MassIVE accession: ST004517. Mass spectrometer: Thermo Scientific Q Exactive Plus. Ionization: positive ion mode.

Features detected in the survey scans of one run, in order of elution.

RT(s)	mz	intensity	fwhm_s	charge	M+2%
279	254.1964	1.7e6	7	1	-
279	316.1969	1.2e6	11	1	-
279	334.1975	5.6e5	3	1	-
281	281.1136	1.5e6	4	1	-
281	255.0979	1.1e6	4	1	-
282	300.1923	6.0e5	6	1	-
282	261.1448	2.4e6	4	1	-
284	262.1190	1.4e6	4	1	-
284	187.1443	5.6e5	6	1	-
284	330.2026	5.2e5	5	1	-
285	314.2077	5.2e5	6	1	-
286	295.1291	4.3e6	4	1	-
286	337.2033	1.0e6	3	2	-
286	277.1185	9.8e5	4	1	-
286	192.0691	5.1e5	5	-	-
286	375.1875	1.0e6	4	1	-
287	269.6530	9.6e5	4	2	-
289	295.1654	1.4e6	4	-	-
290	360.2129	1.2e6	4	1	-
290	381.8562	5.8e5	3	3	-
292	223.1178	1.5e6	5	1	-
292	240.1443	1.2e6	5	1	-
292	268.1756	1.4e6	5	1	-
292	302.2076	9.4e5	4	1	-
293	190.0500	5.3e5	4	-	-
294	263.1428	1.4e6	3	1	-
294	122.0965	1.5e6	3	1	-
294	167.1181	1.3e6	3	1	-
294	212.1057	7.7e5	3	-	-
295	88.0758	2.9e6	8	-	-
295	374.2286	1.3e6	4	1	-
295	225.1237	7.4e5	23	-	-
297	265.1437	5.9e5	5	1	-
297	342.2124	4.8e6	5	1	2
297	279.1440	1.2e6	5	1	-
298	577.7102	7.8e5	4	2	-
298	305.0770	5.5e5	4	1	-
302	295.1655	1.8e6	4	1	-
302	286.1763	8.5e5	7	1	-
302	89.0598	1.1e6	6	-	-
302	305.1572	9.5e5	4	1	-
303	346.2337	9.0e5	4	1	-
305	197.1285	8.2e5	4	-	-
305	276.6552	5.0e5	3	2	-
308	89.0598	1.4e6	15	1	-
308	360.2229	1.3e6	8	1	-
308	297.1547	3.2e6	4	1	-
308	319.1371	7.4e5	4	-	-
308	120.0807	5.1e5	10	-	-
310	295.1291	2.4e6	4	1	-
311	88.0758	2.8e6	20	-	-
311	180.1020	7.2e5	5	1	-
312	225.1196	7.8e5	4	2	-
313	435.1286	1.0e6	5	1	-
314	292.1293	1.0e6	4	1	-
314	328.1603	9.8e5	3	-	-
314	356.1916	5.9e5	4	-	-
315	253.1647	4.0e6	6	1	-
315	298.2226	2.4e6	5	1	-
315	270.1912	1.9e6	5	1	-
315	316.2232	1.2e6	3	1	-
318	86.0965	8.8e5	11	-	-
318	319.1404	8.8e5	4	1	-
318	318.1662	6.5e5	4	1	-
318	261.0873	5.3e5	4	-	-
318	286.1763	6.0e5	11	1	-
320	333.1558	1.1e6	4	1	-
321	269.1133	2.7e6	4	1	-
321	262.1188	1.9e6	4	1	-
321	288.1919	1.6e6	10	1	-
323	345.2142	8.8e5	5	1	-
325	295.1655	3.5e6	4	1	1
325	276.1345	1.6e6	3	1	-
326	318.2026	1.0e6	3	1	-
326	306.1451	9.9e5	4	1	-
326	323.1702	7.8e5	4	1	-
326	217.0975	6.4e5	4	1	-
327	359.2284	5.5e5	5	1	-
329	89.0598	8.5e5	22	-	-
329	298.1499	6.0e5	5	1	-
329	349.1832	9.1e5	4	1	-
331	310.1763	1.7e6	4	1	-
332	88.0758	2.9e6	19	-	-
332	320.1244	9.2e5	4	1	-
332	404.2491	1.2e6	9	1	-
332	334.1399	1.0e6	4	1	-
333	312.2018	2.9e6	3	1	-
333	307.0927	1.6e6	5	1	-
333	372.1866	8.6e5	6	1	-
333	400.2178	5.2e5	7	1	-
333	267.1441	1.8e6	3	1	-
333	345.2137	1.6e6	6	1	-
333	239.1491	1.1e6	6	1	-
333	324.1975	8.4e5	3	2	-
333	261.0873	6.6e5	4	-	-
334	223.1542	5.6e5	13	1	-
335	386.2384	3.5e6	4	1	-
335	341.1807	2.5e6	4	1	-
335	363.1626	5.7e5	4	-	-
336	318.2025	2.1e6	4	1	-
336	153.1387	2.0e6	4	1	-
336	332.2181	1.5e6	5	1	-
336	197.1285	1.2e6	4	1	-
336	136.1122	9.0e5	5	-	-
338	346.1974	1.5e6	5	1	-
338	328.2232	1.1e6	7	1	-
338	152.0707	6.7e5	5	1	-
342	288.1920	2.8e6	4	1	2
342	393.1518	7.0e5	4	1	-
342	296.1608	1.3e6	3	1	-
342	372.1866	6.9e5	3	-	-
343	314.2174	3.8e6	6	1	2
343	297.1910	1.7e6	6	1	-
343	302.2076	1.2e6	6	1	-
343	342.2488	1.1e6	6	1	-
343	86.0965	7.9e5	14	1	-
344	209.1538	2.4e6	4	1	-
345	265.1437	1.2e6	3	1	-
346	88.0758	2.9e6	18	-	-
347	222.0763	1.1e6	4	1	-
348	346.1974	1.6e6	4	1	-
350	193.1436	9.4e5	9	1	-
350	367.1965	7.5e5	4	1	-
350	238.2015	6.5e5	10	1	-
352	352.1755	1.2e6	4	1	-
352	448.2753	1.2e6	8	1	4
352	113.9638	9.3e5	44	-	-
352	393.2094	8.8e5	4	1	-
352	89.0598	6.9e5	12	-	-
352	220.0606	6.3e5	4	1	-
352	330.2388	5.3e5	4	1	-
354	328.2231	2.6e6	5	1	-
356	377.1458	1.4e6	4	1	-
357	416.2128	1.1e6	14	1	-
358	325.1397	2.2e6	4	1	-
359	430.2649	2.2e6	4	1	-
359	385.2070	1.8e6	4	1	-
359	199.0602	6.1e5	4	1	-
360	269.1749	1.6e6	4	1	-
360	222.0764	1.2e6	3	1	-
361	86.0965	7.1e5	7	-	-
361	89.0598	6.3e5	8	-	-
362	330.2388	1.1e6	3	1	-
362	342.1761	9.9e5	8	1	-
363	356.2280	1.6e6	5	1	-
363	314.2174	5.5e5	5	1	-
364	304.1658	1.7e6	4	1	-
364	311.1702	1.5e6	5	1	-
364	267.1804	6.6e5	12	1	-
367	358.2437	3.9e6	5	1	2
367	88.0758	2.9e6	17	-	-
367	341.2173	8.4e5	5	1	-
367	380.2399	6.4e5	4	2	-
367	300.1808	4.1e6	4	1	-
367	328.2120	1.0e6	4	1	-
367	298.1863	6.5e5	4	1	-
367	247.1331	5.9e5	4	1	-
367	89.0598	5.5e5	12	-	-
369	574.3087	9.4e5	4	2	-
369	492.3014	1.0e6	9	1	5
371	411.2225	7.1e5	3	1	-
372	279.1704	4.2e6	4	1	-
372	302.1501	3.2e6	9	1	2
372	222.1127	1.5e6	5	1	-
372	113.9638	9.1e5	14	-	-
372	437.2355	7.8e5	4	1	-
372	429.2707	5.9e5	4	1	-
372	193.1588	5.5e5	4	1	-
373	159.0442	6.9e5	3	-	-
374	88.0758	2.9e6	3	-	-
374	330.2388	1.1e6	4	1	-
375	359.2290	8.1e5	4	1	-
377	385.2445	5.4e5	7	1	-
378	88.0758	2.9e6	4	-	-
378	332.2181	1.1e6	4	1	-
378	460.2388	1.0e6	14	1	5
379	474.2908	2.1e6	3	1	-
379	429.2331	1.5e6	3	1	-
379	322.1763	6.7e5	3	1	-
381	302.2075	8.4e5	5	1	-
381	302.1137	3.8e6	4	1	-
381	118.0863	2.3e6	25	-	-
381	268.1393	5.7e5	4	-	-
384	232.1546	6.0e5	4	-	-
384	261.1124	5.5e5	4	1	-
385	380.1816	5.5e5	5	1	-
386	279.1704	2.4e6	4	1	-
386	536.3275	8.3e5	10	1	6
387	402.2698	2.7e6	5	1	3
387	385.2438	6.6e5	9	1	-
387	89.0598	5.0e5	14	-	-
388	358.2436	6.4e5	4	1	-
389	481.2618	1.0e6	3	1	-
389	386.2021	1.0e6	9	1	4
389	312.2018	7.2e5	4	1	-
389	455.2487	5.9e5	4	1	-
390	209.1174	3.6e6	7	1	-
390	355.1963	1.9e6	4	1	-
390	359.2289	1.9e6	7	1	-
390	207.0653	1.7e6	3	1	-
390	400.2541	1.3e6	4	1	-
390	332.2180	9.0e5	8	1	-
390	328.2330	7.2e5	12	1	-
390	597.1449	6.0e5	3	1	-
390	360.2132	5.7e5	6	1	-
391	232.1182	6.3e5	4	-	-
391	88.0758	2.9e6	16	-	-
391	241.1072	5.8e5	4	1	-
391	117.0699	5.2e5	4	-	-
392	174.1126	7.7e5	5	1	-
393	252.1232	1.2e6	5	1	-
393	272.1857	7.0e5	9	1	-
394	342.2124	9.8e5	4	1	9
395	374.6975	7.0e5	5	2	-
396	302.2076	2.8e6	4	1	-
397	473.2592	1.4e6	3	1	4
397	518.3168	1.4e6	11	1	-
397	504.2649	1.1e6	12	1	4
401	346.2338	1.0e6	3	1	-
401	360.2131	7.1e5	4	-	-
403	359.2289	2.0e6	4	1	-
403	580.3539	8.3e5	9	1	6
404	318.1813	6.3e5	4	1	-
405	88.0758	2.8e6	17	-	-
405	446.2957	2.3e6	5	1	4
405	332.2179	1.4e6	4	1	-
405	548.3633	4.1e6	4	1	5
405	525.2877	7.8e5	4	1	-
405	499.2743	5.4e5	3	1	-
407	342.2387	1.3e6	4	1	-
407	494.7868	6.0e5	4	2	-
408	361.2157	8.0e5	4	2	-
409	402.2697	6.6e5	4	1	-
410	302.2075	2.8e6	4	1	-
410	211.1330	7.9e5	5	1	-
411	403.2550	1.1e6	3	1	-
411	372.2592	7.4e5	8	1	-
411	316.2231	6.9e5	4	1	-
412	399.2224	1.7e6	4	1	-
412	444.2801	1.1e6	4	1	-
412	430.2283	1.1e6	13	1	-
412	562.3430	1.1e6	10	1	-
413	323.1602	1.9e6	6	1	-
413	548.2909	1.1e6	11	1	5
413	517.2851	1.0e6	8	-	-
413	535.1442	6.6e5	5	1	-
414	585.3242	7.5e5	4	1	-
416	624.3800	6.2e5	10	1	8
417	312.1654	1.3e6	4	1	-
417	386.2385	7.8e5	5	1	-
417	360.2130	7.0e5	4	-	-
418	229.6199	7.5e5	4	2	-
418	265.1549	9.3e5	4	1	-
420	592.3900	2.4e6	4	1	6
420	569.3143	6.9e5	3	1	-
421	318.1814	1.2e6	5	1	-
421	490.3220	1.6e6	5	1	5
421	227.0916	1.2e6	3	1	-
423	111.0805	1.1e6	6	1	-
424	273.1122	8.0e5	4	1	-
425	209.1173	6.7e5	5	1	-
425	266.1024	5.9e5	4	1	-
426	88.0758	2.9e6	6	-	-
427	446.2959	5.5e5	4	1	-
427	561.3116	1.2e6	6	1	5
427	586.1765	9.6e5	4	1	-
427	606.3692	7.9e5	10	1	-
428	208.0970	1.5e6	4	1	-
428	592.3175	1.0e6	12	1	6
428	120.0808	8.7e5	4	1	-
428	344.2545	6.9e5	9	1	-
428	313.1547	6.8e5	4	1	-
430	416.2853	6.7e5	7	1	-
431	443.2487	1.8e6	4	1	-
431	488.3063	7.9e5	4	1	-
431	474.2543	1.1e6	12	1	-
433	636.4162	1.7e6	4	1	6
433	556.1660	7.1e5	4	1	-
434	304.6963	3.5e6	4	2	-
434	313.2096	2.0e6	5	2	-
434	217.1223	7.2e5	4	2	-
434	465.2924	5.3e5	3	2	-
434	193.0496	6.8e5	4	1	-
434	255.0864	5.2e5	4	-	-
436	88.0758	2.9e6	57	-	-
436	118.0862	2.2e6	57	-	-
436	534.3480	1.2e6	4	1	-
437	177.0547	3.5e6	5	1	-
437	430.2647	6.5e5	4	1	-
438	380.2179	6.3e5	3	1	-
438	225.0759	4.5e6	4	1	-
438	207.0653	3.2e6	4	1	-
438	320.1992	1.0e6	7	2	-
438	209.1537	8.8e5	4	1	-
438	311.6859	6.1e5	7	2	-
438	303.1727	5.2e5	7	2	-
439	356.2278	5.7e5	10	-	-
440	365.2333	9.3e5	9	2	-
440	378.1547	6.1e5	5	1	-
441	605.3378	9.6e5	7	1	-
441	650.3954	5.6e5	10	1	-
442	636.3437	9.5e5	12	1	7
442	399.2601	5.0e5	4	-	-
442	448.2314	5.6e5	4	2	-
443	465.2165	5.9e5	4	1	-
444	318.1822	1.0e6	4	1	-
445	356.1914	1.7e6	5	1	-
445	238.1075	5.3e5	4	-	-
445	89.0597	5.2e5	10	-	-
446	635.3845	2.9e6	4	1	8
446	680.4423	1.9e6	4	1	8
446	460.3114	6.2e5	7	1	-
446	349.2382	5.9e5	4	2	-
446	667.3937	1.5e6	10	-	-
446	316.1805	8.9e5	4	2	-
447	487.2746	1.5e6	4	1	-
447	336.1917	1.3e6	3	1	-
447	532.3322	6.4e5	4	1	-
449	578.3744	7.9e5	4	1	6
449	188.0706	5.6e5	4	1	-
449	130.0651	5.3e5	5	-	-
450	251.1854	2.5e6	9	1	-
450	334.1650	2.2e6	4	1	-
450	131.0856	6.9e5	5	-	-
451	387.2462	9.5e5	9	2	-
452	335.0221	2.8e6	7	1	4
453	342.2124	3.9e6	6	2	-
453	333.6991	2.5e6	6	2	-
453	325.1858	1.6e6	6	2	-
454	518.2803	1.0e6	11	-	-
454	474.2904	6.2e5	4	1	-
455	680.3697	1.0e6	10	1	8
456	89.0597	5.9e5	48	-	-
457	679.4108	2.0e6	4	1	8
457	371.2513	2.0e6	5	2	-
457	207.0653	1.2e6	4	1	-
457	724.4686	8.8e5	4	1	-
457	639.1554	6.4e5	4	1	-
457	386.2748	5.4e5	8	1	-
458	501.7611	9.7e5	4	2	-
458	534.3480	5.2e5	4	1	-
459	338.1938	1.4e6	4	2	-
459	346.7071	8.3e5	4	2	-
460	245.1862	6.9e5	5	1	-
460	659.3559	6.0e5	4	2	-
461	299.1126	2.6e6	4	1	-
461	237.0758	1.1e6	4	1	-
461	409.2593	9.8e5	9	2	-
461	321.0946	8.1e5	5	1	-
461	622.4006	5.7e5	5	1	-
462	316.1392	7.5e5	4	1	-
462	344.1705	6.5e5	4	1	-
462	193.0495	6.3e5	4	-	-
463	531.3006	1.4e6	4	1	-
464	355.7121	4.3e6	6	2	-
464	710.4164	3.3e6	10	1	9
464	347.1989	2.1e6	6	2	-
464	378.2398	1.2e6	8	2	-
464	562.3067	1.1e6	10	-	-
464	285.0758	9.8e5	4	1	-
465	724.3956	6.3e5	10	1	8
467	393.2642	3.2e6	4	2	-
467	667.2969	1.9e6	4	1	9
467	400.2176	1.7e6	4	1	-
467	723.4369	1.1e6	3	1	-
467	768.4946	8.6e5	4	1	-
467	384.7511	5.7e5	4	2	-
467	381.7264	5.7e5	4	2	-
469	360.2066	1.3e6	3	2	-
469	368.7200	7.4e5	5	2	-
469	371.2157	8.6e5	10	1	-
470	424.1898	1.5e6	4	1	-
470	431.2723	9.9e5	9	2	-
470	279.1704	7.0e5	4	-	-
470	303.1703	6.2e5	4	-	-
474	434.2569	9.6e5	3	1	-
474	430.3010	5.9e5	7	1	-
474	377.7252	4.7e6	8	2	-
474	369.2120	2.7e6	6	2	-
474	754.4426	1.8e6	10	1	-
474	400.2539	1.4e6	5	2	-
474	273.1697	5.1e5	3	-	-
476	575.3271	1.3e6	4	1	-
476	207.0652	5.1e5	6	1	-
477	415.2774	3.3e6	4	2	-
477	207.1017	1.6e6	5	1	-
477	393.2290	1.4e6	10	2	-
477	225.1123	1.1e6	5	1	-
477	161.0962	9.4e5	5	1	-
477	137.0961	7.3e5	5	-	-
477	165.0911	6.6e5	5	-	-
477	812.5208	5.9e5	4	1	-
477	406.7643	5.5e5	4	2	-
478	424.1899	1.5e6	4	1	-
478	279.1704	1.3e6	3	1	-
478	303.1704	6.1e5	4	1	-
478	289.1646	8.2e5	4	1	-
478	163.1330	6.7e5	11	1	-
479	382.2198	1.4e6	4	2	-
479	390.7331	6.7e5	4	-	-
